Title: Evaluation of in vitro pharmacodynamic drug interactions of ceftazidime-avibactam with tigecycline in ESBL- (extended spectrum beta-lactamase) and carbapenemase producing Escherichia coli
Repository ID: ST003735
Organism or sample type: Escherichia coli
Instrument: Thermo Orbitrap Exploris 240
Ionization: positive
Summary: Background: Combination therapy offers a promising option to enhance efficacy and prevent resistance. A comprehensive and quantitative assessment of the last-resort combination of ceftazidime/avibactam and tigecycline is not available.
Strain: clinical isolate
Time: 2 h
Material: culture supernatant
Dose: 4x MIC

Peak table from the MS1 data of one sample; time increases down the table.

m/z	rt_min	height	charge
331.234	11.79	1.1e6	1
453.031	11.79	1.1e6	1
134.048	11.79	6.8e5	-
138.058	11.79	6.3e5	-
74.024	11.80	6.9e6	-
416.159	11.80	3.0e6	1
319.994	11.80	9.4e5	-
329.157	11.80	6.4e5	-
306.159	11.83	7.0e6	1
156.082	11.83	1.5e6	-
471.292	11.83	9.7e5	1
156.072	11.86	1.8e6	-
156.103	11.86	6.4e5	-
460.251	11.86	6.1e5	-
375.235	11.88	1.1e6	-
111.075	11.88	9.9e5	-
274.175	11.88	7.0e5	-
74.060	11.89	1.2e6	-
526.298	11.89	8.1e5	1
448.182	11.89	6.8e5	-
424.183	11.91	6.0e5	-
115.088	11.91	5.9e5	-
205.082	11.92	5.0e6	1
411.217	11.92	4.1e6	2
294.167	11.92	4.0e6	1
275.184	11.92	2.9e6	1
163.071	11.92	2.7e6	-
452.203	11.92	8.8e5	1
821.425	11.92	7.0e5	1
157.074	11.94	2.6e6	1
361.244	11.94	1.1e6	1
70.064	11.94	1.0e6	-
83.060	11.94	6.5e5	-
72.081	11.96	2.6e6	-
95.060	11.96	6.9e5	-
156.079	11.97	4.4e6	-
235.119	11.97	4.0e6	1
175.144	11.97	3.1e6	1
254.127	11.97	1.1e6	-
156.103	11.97	6.1e5	-
